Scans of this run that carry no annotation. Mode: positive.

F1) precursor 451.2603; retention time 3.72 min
451.2665; 100
449.2455; 40
335.1725; 21
334.1667; 17
242.0482; 15
337.1920; 15
396.2844; 13
113.1299; 12
203.1044; 12
435.2689; 12
213.0026; 12
434.2597; 12
380.1013; 11
233.1159; 11
415.2587; 11
137.0560; 10
167.0692; 10
426.0066; 10
210.0518; 10
359.1769; 10
177.0888; 9
358.1161; 9
429.1819; 9
182.1051; 9
197.0482; 9
334.1330; 9
281.1034; 8
251.1223; 7

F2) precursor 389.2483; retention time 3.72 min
389.2468; 100
149.0571; 32
369.1358; 28
95.0846; 22
162.0666; 20
99.0408; 19
223.1347; 19
369.2469; 18
241.1645; 18
259.1303; 18
370.1454; 17
183.1300; 17
217.0760; 16
353.2392; 16
368.2128; 16
329.1317; 15
354.2427; 15
224.0999; 15
111.0831; 15
328.1935; 15
359.1568; 15
371.3112; 14
375.1274; 14
274.1035; 13
339.1255; 13
373.2473; 13
197.0758; 13
173.0121; 12

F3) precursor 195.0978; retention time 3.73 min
195.1008; 100
137.0556; 25
111.1143; 13
153.9595; 13
83.0813; 11
135.0474; 10

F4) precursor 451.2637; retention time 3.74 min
451.2693; 100
449.2635; 23
449.2355; 18
225.1081; 16
223.1379; 14
184.0719; 13
168.1150; 13
100.9951; 12
157.1049; 12
341.1699; 10
173.1301; 10
416.2190; 10
231.0489; 9
273.0981; 9
435.2419; 9
303.0816; 8
320.1840; 8
279.1055; 7
394.1573; 7
415.2138; 7
253.1558; 7
379.2228; 7
393.2228; 7
434.3001; 7
321.1607; 6
404.9037; 6
267.0795; 6
429.1776; 6

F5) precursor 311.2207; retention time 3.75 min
293.2083; 100
211.1659; 70
212.1685; 32
209.1263; 24
194.1617; 22
309.1023; 22
275.1964; 19
171.0635; 16
233.1873; 15
117.0926; 15
249.1995; 14
251.1905; 12
189.1271; 12
93.0695; 11
169.1194; 11
251.2178; 11
175.1433; 11
296.1620; 11
105.0662; 11
294.2083; 11
166.1401; 10
230.1403; 9
291.1881; 9
309.2204; 9
257.1786; 9
265.2643; 9
245.0556; 8
155.1106; 8

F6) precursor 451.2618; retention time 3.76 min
451.2663; 100
449.2516; 26
251.1263; 26
449.2210; 21
237.1067; 20
109.1044; 15
165.0614; 15
99.0393; 14
353.1956; 14
335.1814; 13
434.2216; 13
339.1118; 12
289.1779; 12
223.0495; 11
249.1080; 11
253.1056; 11
393.2321; 10
281.1725; 9
309.1395; 9
432.2520; 9
433.2561; 9
392.2046; 7
413.2223; 7
435.3151; 6
275.1394; 5
380.2102; 5
375.0956; 5
397.2467; 5

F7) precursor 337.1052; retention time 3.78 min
337.1089; 100
335.1865; 48
95.0866; 20
311.1827; 17
317.2406; 17
111.0752; 14
331.2101; 14
187.1094; 13
289.1679; 11
189.1031; 10
277.1404; 9
275.1596; 7

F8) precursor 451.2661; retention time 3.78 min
451.2674; 100
449.2566; 44
335.1818; 24
191.1027; 15
123.0427; 14
185.0601; 14
261.1469; 13
377.2181; 13
206.0811; 12
266.1470; 12
251.1324; 12
321.1646; 12
393.2361; 12
121.0658; 11
135.0862; 11
449.1820; 11
211.0998; 10
449.2035; 10
289.1807; 10
163.0749; 10
323.1756; 9
449.4239; 9
185.1308; 9
177.0936; 9
267.1589; 9
329.2101; 9
227.0594; 8
433.2428; 7

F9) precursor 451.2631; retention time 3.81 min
451.2663; 100
449.2507; 37
335.1874; 19
449.2036; 17
365.1409; 14
297.1339; 12
164.0103; 12
364.2313; 12
99.0427; 12
217.1145; 11
127.0654; 10
277.1520; 10
221.1086; 10
376.1959; 10
207.0964; 9
406.2178; 9
391.9673; 8
414.1974; 8
209.0781; 7
299.2074; 7
415.1274; 7
272.0988; 7
227.0838; 7
309.1628; 7
285.1102; 6
391.1997; 6
317.2020; 6
323.1677; 6

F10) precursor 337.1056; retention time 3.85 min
335.1848; 100
207.1142; 17
265.1428; 16
277.1624; 16
181.0542; 15
161.1275; 15
250.0557; 13
277.2111; 12
295.2266; 12
317.2050; 10
99.0401; 9
203.0811; 8
285.1003; 8
301.1689; 7
317.1679; 7
335.1177; 6
335.2617; 5

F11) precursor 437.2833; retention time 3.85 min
437.2833; 100
435.2361; 49
377.1663; 14
419.2820; 13
235.0929; 11
173.0606; 11
275.1629; 11
317.2046; 11
377.2217; 11
193.1606; 10
165.0945; 9
175.0939; 9
239.1726; 9
127.0711; 9
419.2533; 8
337.2019; 8
213.1220; 8
336.1723; 8
205.1233; 8
299.1871; 8
282.1909; 7
257.1763; 7
391.2549; 7
435.1553; 7
191.1054; 7
331.1872; 6
369.7282; 6
220.0724; 6

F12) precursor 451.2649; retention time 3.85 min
451.2647; 100
449.2560; 33
449.2072; 15
415.2320; 13
261.1235; 12
123.0369; 12
369.1104; 11
358.1315; 11
375.2259; 11
293.1805; 10
321.1399; 10
249.0744; 9
425.0821; 9
256.0845; 8
191.0991; 8
249.1486; 8
165.0843; 8
205.1235; 8
415.1604; 7
146.0981; 7
185.0853; 7
227.1247; 6
241.1530; 6
337.1516; 6
448.2484; 6
449.1741; 6
311.1857; 6
261.0907; 6

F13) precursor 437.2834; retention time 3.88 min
437.2890; 100
435.2583; 43
225.1155; 13
381.2565; 11
307.2069; 11
321.2178; 11
182.0407; 10
251.1564; 10
139.0764; 10
185.0725; 9
405.1841; 9
419.2148; 9
207.1427; 9
179.0600; 8
365.2047; 8
211.0962; 8
332.1248; 8
317.1410; 7
373.2412; 7
417.2541; 7
421.2068; 7
229.1474; 7
253.1322; 7
377.1885; 6
211.0719; 6
435.3122; 6
236.0889; 3
221.0769; 3

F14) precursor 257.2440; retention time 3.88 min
109.1015; 100
95.0827; 96
183.1164; 91
166.9541; 88
85.0987; 87
164.1538; 86
199.0735; 80
168.1171; 71
189.0936; 63
240.1983; 43
257.2478; 22

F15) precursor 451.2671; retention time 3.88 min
451.2660; 100
449.2513; 67
251.1642; 35
217.1608; 20
166.0732; 19
377.1876; 18
215.1539; 17
349.1758; 16
251.1198; 16
395.2261; 16
331.1120; 15
335.1859; 15
224.1343; 14
360.2436; 14
387.2751; 14
253.1609; 14
334.1682; 14
354.2092; 13
393.2308; 13
237.1562; 13
298.1001; 13
321.1338; 13
249.0276; 12
392.2523; 12
353.1457; 11
391.2115; 11
338.1309; 11
346.0178; 11

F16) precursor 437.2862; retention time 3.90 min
437.2852; 100
435.2664; 59
403.2974; 22
95.0556; 21
248.1492; 19
275.1845; 17
417.2531; 17
420.2137; 16
231.1496; 15
337.0911; 15
419.2287; 15
419.2720; 15
321.2070; 14
185.1084; 14
309.1733; 14
435.2065; 13
419.2098; 12
195.1026; 12
251.1219; 12
418.1626; 10
169.1073; 8
351.9037; 8
401.2046; 6
420.2789; 5

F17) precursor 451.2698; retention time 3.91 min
451.2761; 100
449.2509; 62
449.2029; 33
192.1091; 32
97.0935; 27
180.0813; 26
391.1996; 26
297.1856; 25
389.2320; 25
251.1765; 22
433.2657; 22
293.1682; 21
339.2164; 20
155.1107; 19
393.2486; 19
165.1328; 19
335.1795; 19
181.0550; 17
278.0899; 17
325.1852; 17
397.1105; 17
183.1026; 17
241.0234; 17
390.1937; 17
295.1432; 16
251.1366; 16
386.2384; 15
227.1331; 15

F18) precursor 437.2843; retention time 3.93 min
435.2725; 100
420.1771; 30
435.2292; 29
429.1575; 29
190.1085; 28
418.2787; 28
194.0941; 26
371.9345; 24
393.2007; 23
167.0807; 22
417.2463; 22
229.1080; 21
279.1573; 21
123.0437; 20
179.0634; 20
226.0725; 20
246.0875; 20
251.0837; 20
261.1163; 19
419.2575; 19
336.7882; 17
277.2011; 16
419.3967; 15
383.0663; 14
243.0751; 14
401.1925; 13
303.1606; 12
243.0269; 12

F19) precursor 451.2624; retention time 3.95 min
449.2508; 100
451.2640; 89
165.0945; 33
449.2145; 26
251.1269; 22
413.2574; 21
390.0351; 21
223.0971; 19
333.1328; 19
263.1525; 17
377.1387; 17
149.0928; 17
271.0378; 17
415.2599; 17
229.1072; 16
394.2372; 16
419.2509; 16
447.2353; 16
375.2153; 16
362.1722; 16
294.1292; 15
127.1093; 14
223.0699; 14
249.1168; 14
303.0922; 14
395.2309; 14
167.0657; 13
339.2214; 13

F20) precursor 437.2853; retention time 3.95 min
437.2886; 100
435.2597; 27
179.0681; 13
149.0595; 10
419.2830; 9
181.0488; 8
273.1537; 8
401.2366; 7
359.2123; 7
383.2433; 7
299.1868; 7
125.0916; 6
317.2095; 6
381.2264; 6
179.1055; 6
163.0689; 6
251.1492; 6
123.0408; 5
239.1246; 5
227.1188; 5
217.0143; 5
211.0742; 4
226.0936; 4
223.0943; 4
251.1387; 4
328.9328; 4
351.1893; 3
396.1870; 3

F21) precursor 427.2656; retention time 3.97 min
427.2684; 100
410.2087; 16
351.2081; 12
397.1600; 10
285.1791; 10
83.0502; 9
87.0412; 9
223.1722; 9
247.1300; 9
308.1539; 8
143.1044; 8
367.1827; 8
178.0782; 7
287.1140; 7
371.1405; 7
407.2552; 7
149.0958; 7
372.2248; 7
223.0848; 7
290.9416; 6
389.0455; 6
273.1804; 6
183.0438; 6
210.0881; 6
357.2109; 6
231.1367; 5
265.1512; 5
372.9241; 5

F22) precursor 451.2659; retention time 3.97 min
451.2688; 100
449.2486; 37
449.2107; 23
391.2191; 23
335.1988; 23
275.1197; 22
414.2603; 20
291.1158; 17
275.1727; 14
309.1635; 13
207.0617; 13
149.0989; 13
336.1940; 12
115.0876; 12
373.1936; 12
333.1301; 12
121.0602; 11
417.2309; 10
449.3092; 10
203.0858; 9
328.1852; 9
404.2578; 9
432.2000; 9
346.2034; 8
352.2235; 8
365.2344; 7
393.2339; 7
96.0502; 7

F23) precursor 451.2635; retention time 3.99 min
449.2475; 100
451.2681; 94
335.1882; 35
291.1587; 26
293.1736; 21
179.0625; 21
251.1185; 21
181.0421; 20
162.0693; 20
292.1687; 19
449.2026; 18
137.0589; 17
183.1010; 17
297.1818; 16
309.1755; 16
273.0752; 16
336.1960; 15
215.1226; 14
320.1952; 14
393.2161; 14
417.2297; 14
310.1717; 13
421.1584; 13
85.0630; 13
341.2395; 13
431.2451; 12
377.1842; 12
433.2446; 11

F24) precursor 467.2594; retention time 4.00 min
467.2618; 100
465.2343; 36
251.1201; 33
465.2702; 26
420.2444; 16
252.1201; 15
430.2651; 14
215.1277; 13
175.0740; 13
222.0860; 13
219.0810; 12
97.0621; 12
365.1931; 12
288.1616; 12
309.2398; 12
99.0389; 11
317.1357; 11
351.1852; 10
399.0831; 10
450.1956; 10
413.2065; 9
349.1978; 9
169.0907; 9
379.1997; 9
216.0373; 9
245.0741; 9
286.0963; 8
463.2970; 8

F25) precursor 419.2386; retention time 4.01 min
419.2442; 100
191.0674; 43
233.0776; 28
383.1499; 20
150.0373; 17
209.1533; 17
179.0738; 16
279.1995; 16
303.1741; 16
205.1608; 16
259.1621; 16
176.1074; 14
307.0967; 12
168.0708; 12
295.1856; 11
367.2076; 11
326.0890; 10
369.1427; 10
401.2512; 10
163.0706; 10
263.1031; 10
417.2589; 10
315.0814; 9
342.0280; 8
401.1423; 8
206.1435; 5
385.2144; 4

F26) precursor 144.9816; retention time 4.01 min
144.9811; 100
121.9629; 64
122.9719; 15
104.0656; 14
103.9535; 10
143.0016; 9

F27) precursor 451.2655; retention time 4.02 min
451.2699; 100
335.1791; 70
449.2526; 35
333.2144; 15
415.1988; 12
393.2195; 11
133.0972; 11
165.0922; 11
345.1942; 10
185.1199; 9
376.2083; 9
336.1891; 9
292.0717; 9
193.1220; 8
375.2174; 8
449.2002; 8
449.2992; 8
331.1131; 8
201.1250; 7
166.0740; 7
307.1952; 7
349.1782; 7
211.0802; 7
308.0635; 7
378.1935; 7
433.2546; 7
189.0478; 7
268.1229; 7

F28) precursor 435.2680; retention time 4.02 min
435.2701; 100
433.2445; 57
213.1225; 24
277.1107; 23
417.2261; 21
419.2572; 21
177.0634; 20
199.1273; 20
345.1897; 19
418.2511; 17
269.0854; 16
327.1541; 15
397.2685; 13
252.1608; 12
209.0798; 11
235.1259; 11
181.0408; 10
243.1304; 10
335.1857; 10
403.1730; 9
349.2163; 8
313.3089; 8
365.2338; 6
249.1685; 4
183.0162; 3

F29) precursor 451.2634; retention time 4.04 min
451.2669; 100
335.1894; 57
449.2533; 36
336.1880; 22
393.2184; 19
449.2944; 17
349.2130; 15
449.2021; 15
273.1170; 14
259.1453; 13
183.1032; 13
376.2200; 13
306.1804; 12
159.0713; 12
224.1293; 12
279.1557; 11
309.1749; 10
377.2197; 10
194.1120; 9
141.0673; 9
141.0582; 9
378.2114; 9
209.0755; 8
107.9649; 8
389.2862; 8
333.1516; 7
141.0862; 7
290.1691; 7

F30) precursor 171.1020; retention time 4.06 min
171.1046; 100
125.0950; 26
153.0895; 20
101.0268; 19
97.1012; 16
81.0672; 14
148.0121; 13
85.0273; 12
99.0455; 11
112.0501; 11
107.0825; 10
111.0493; 10

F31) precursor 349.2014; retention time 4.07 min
347.2247; 100
310.1144; 92
287.1129; 72
255.1494; 70
189.0488; 60
291.1668; 58
197.1303; 57
241.1417; 55
283.0595; 55
327.1370; 55
333.1486; 55
331.1740; 52
261.1786; 51
265.1538; 49
347.1916; 49
347.2744; 36
221.1599; 17
299.1228; 17
299.2183; 12

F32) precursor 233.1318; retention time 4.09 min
233.1350; 100
117.0730; 17
177.1351; 10
91.0525; 10
149.1333; 9
191.9474; 9
130.0795; 8
198.1860; 8
167.0863; 7
219.1174; 6
218.1147; 5

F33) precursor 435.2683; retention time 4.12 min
435.2705; 100
417.2736; 16
433.2084; 11
377.2401; 8
261.1140; 8
193.0688; 6
433.2567; 6
321.1564; 6
163.0734; 6
181.0834; 6
394.2249; 6
383.2155; 6
251.1205; 5
361.1646; 5
265.1410; 5
229.1421; 4
336.1899; 4
401.2092; 4
293.1375; 4
225.1656; 4
226.0851; 4
227.1220; 4
347.1825; 4
329.1637; 3
257.1649; 3
418.2694; 3
114.1415; 2
233.1089; 2

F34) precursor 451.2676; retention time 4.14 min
451.2677; 100
449.2539; 39
292.1522; 22
251.1247; 20
285.1205; 16
188.1270; 16
352.9937; 13
407.2461; 13
273.1422; 13
387.1973; 12
449.3095; 10
207.0748; 10
309.1691; 10
267.1581; 9
391.2109; 8
404.2202; 8
419.2280; 8
377.2156; 7
419.1419; 7
395.2158; 7
333.2020; 6
291.1676; 6
367.1565; 5
225.1325; 5
433.2453; 4

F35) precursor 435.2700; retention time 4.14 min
435.2661; 100
433.2467; 13
418.2457; 10
377.2376; 7
319.1472; 7
203.1117; 7
352.1843; 7
181.0513; 6
188.1198; 6
101.0554; 5
197.1300; 5
416.2462; 5
383.2196; 5
237.0915; 5
365.2343; 5
208.0772; 5
417.3307; 4
392.2230; 4
249.0680; 4
146.0988; 4
417.2759; 3
305.1263; 3
339.1107; 3
335.1997; 3
391.1994; 3
417.2630; 3
417.1516; 2
401.2922; 2

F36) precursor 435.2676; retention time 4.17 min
435.2704; 100
417.2633; 16
191.0693; 12
433.2527; 10
233.1191; 9
279.1720; 8
184.0676; 7
291.1184; 7
401.2257; 7
433.1472; 7
167.0675; 6
401.2555; 6
346.1416; 6
249.0794; 5
358.2207; 5
301.2079; 5
323.0820; 5
375.2222; 5
278.2020; 5
293.1346; 5
373.1196; 4
351.1742; 4
357.2357; 4
377.2320; 4
223.1260; 4
417.2169; 4
275.1934; 4
415.2029; 4

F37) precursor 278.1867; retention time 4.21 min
278.1893; 100
243.1610; 18
138.0584; 15
169.0805; 14
160.0861; 11
178.0685; 10
203.1387; 9
167.0773; 8
215.0325; 8
261.2429; 7
233.1181; 6
214.1219; 3
161.1262; 3

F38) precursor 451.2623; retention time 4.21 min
451.2631; 100
449.2350; 30
449.2794; 21
303.1969; 20
149.0640; 17
375.1871; 17
330.1138; 15
314.1746; 14
231.1232; 14
235.1647; 13
389.1519; 13
431.2097; 13
269.1354; 13
393.2252; 13
189.1073; 12
167.0320; 11
333.1880; 11
435.2811; 11
181.0932; 11
200.0783; 11
97.0646; 11
243.1668; 11
291.1662; 11
337.0795; 10
419.2219; 10
351.1320; 10
417.2190; 10
439.4485; 9

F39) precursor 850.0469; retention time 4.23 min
808.0082; 100
675.9875; 27
655.9665; 22
210.0821; 22
808.9980; 18
167.0709; 17
207.0604; 12
117.0659; 12
345.1417; 12
221.0749; 10
317.0493; 10
324.9301; 10
418.1533; 10
563.9662; 10
401.1122; 10
429.9389; 10
644.1942; 10
183.0622; 9
119.0547; 9
325.1028; 8
809.9700; 8
254.9684; 8
594.2096; 8
208.0635; 8
246.9321; 7
331.1323; 7
344.1859; 7
235.9764; 7

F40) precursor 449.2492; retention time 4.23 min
449.2476; 100
447.2337; 33
430.2420; 29
291.1566; 27
247.1284; 26
179.0876; 25
165.0518; 25
121.0722; 24
389.1974; 24
363.1935; 23
223.0598; 22
195.0931; 21
429.2404; 21
285.1698; 20
263.1609; 20
447.2846; 19
249.1404; 18
269.0995; 17
411.2905; 17
412.2620; 17
419.2462; 17
425.2619; 17
349.1684; 17
224.0991; 16
247.0933; 16
207.1306; 16
405.1926; 16
125.0941; 15

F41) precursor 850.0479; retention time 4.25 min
808.0002; 100
850.0465; 50
207.0630; 20
675.9722; 17
809.0107; 12
191.0640; 9
583.9845; 7
194.0520; 7
385.2015; 7
226.0795; 6
95.0457; 6
597.3015; 6
221.1174; 6
320.9118; 6
181.0572; 6
343.1189; 6
373.1315; 5
431.9410; 5
341.1355; 5
226.9950; 5
312.1855; 5
287.9710; 5
299.9182; 5
521.1911; 5
248.9065; 4
723.3455; 4
175.1127; 4
266.9152; 4

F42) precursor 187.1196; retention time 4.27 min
187.1206; 100
186.1485; 12
186.1817; 9
186.9514; 9
186.1291; 7

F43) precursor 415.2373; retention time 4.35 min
415.2344; 100
174.0763; 24
228.1302; 24
413.2715; 24
337.1903; 22
237.1454; 21
145.1040; 20
139.0553; 18
339.2160; 17
161.0968; 15
395.2570; 15
207.0967; 15
297.1643; 13
171.0642; 12
397.2188; 12
315.1500; 12
372.2634; 12
343.2476; 11
191.0602; 10
261.8053; 10
230.9158; 8
181.7963; 7

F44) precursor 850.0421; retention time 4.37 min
807.9993; 100
850.0488; 46
809.0182; 18
197.0805; 12
510.1399; 12
328.1168; 11
568.2599; 11
369.1315; 11
359.9537; 10
207.0688; 10
301.1013; 10
537.2296; 10
499.1009; 10
563.9631; 10
689.3369; 10
481.0088; 9
286.1162; 9
123.0466; 9
246.9174; 9
481.1543; 9
166.0910; 8
409.9478; 8
188.0766; 8
437.0866; 8
469.9807; 8
339.1160; 8
632.3461; 8
225.0752; 7

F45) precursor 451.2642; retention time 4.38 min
451.2641; 100
449.2588; 99
289.1350; 50
319.1922; 45
224.1339; 32
335.1817; 30
207.1378; 28
247.1620; 28
431.2451; 26
209.0839; 25
293.1572; 25
317.1299; 24
397.2216; 23
249.1500; 23
249.2152; 21
272.1079; 20
267.0745; 16
416.2393; 16
250.1475; 15
393.2225; 15
399.0191; 15
405.1624; 15
283.1427; 14
353.1595; 11
405.2546; 11
390.0379; 7

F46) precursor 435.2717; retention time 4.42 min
435.2673; 100
433.2554; 35
291.1935; 24
169.1607; 23
225.0481; 21
235.1326; 21
375.2219; 20
166.0782; 17
337.2070; 17
329.1633; 16
167.0678; 15
237.1386; 15
322.1106; 15
314.1338; 14
381.0441; 13
277.1572; 12
293.0814; 12
399.1715; 12
209.0802; 11
197.1286; 10
419.2336; 10
319.2351; 10
385.1231; 8
391.0968; 6

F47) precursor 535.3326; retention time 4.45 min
533.3102; 100
533.2626; 36
309.1695; 32
373.2413; 31
463.3033; 31
95.0122; 26
519.3136; 26
303.1528; 25
477.2768; 25
250.1549; 23
168.0755; 23
233.0751; 22
251.1226; 22
379.2043; 21
255.1243; 21
121.0969; 20
307.1890; 18
243.0472; 17
359.0637; 17
123.0459; 17
221.1554; 17
460.3294; 17
474.2938; 17
233.1134; 17
303.1199; 17
374.0995; 17
527.1458; 17
519.1507; 16

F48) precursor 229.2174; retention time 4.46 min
193.1297; 100
101.0580; 79
204.9745; 65
97.1040; 64
133.1004; 56
211.1006; 47
95.0793; 40
141.0983; 39
167.1057; 14

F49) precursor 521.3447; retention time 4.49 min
521.3427; 100
519.3545; 57
519.2896; 45
519.3261; 41
333.1760; 34
213.1479; 33
255.1727; 30
99.0428; 28
179.0665; 28
347.1273; 26
477.2781; 26
239.1669; 25
275.1996; 25
463.2295; 24
240.1148; 24
303.2209; 24
205.1247; 23
432.2925; 23
123.0465; 21
345.0974; 21
424.4763; 21
328.9759; 20
505.2814; 20
253.1923; 20
293.1414; 20
445.2082; 20
481.3181; 19
183.0937; 18

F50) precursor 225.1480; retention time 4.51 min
225.1455; 100
129.9823; 23
189.1259; 22
151.1432; 18
207.1349; 12

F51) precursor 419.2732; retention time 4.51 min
419.2751; 100
417.2473; 97
97.0189; 77
399.2469; 69
219.1547; 52
164.0756; 51
321.1161; 51
167.0645; 49
95.0870; 48
261.1028; 44
177.0543; 41
323.1247; 41
361.2414; 39
303.1667; 39
400.0787; 31
295.1594; 28
365.2251; 25
404.2985; 24
211.0674; 22
417.1393; 14
237.1093; 12

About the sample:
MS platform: maXis
Run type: blank
Study: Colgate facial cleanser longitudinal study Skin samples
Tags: Facial cleanser, skin, temporal
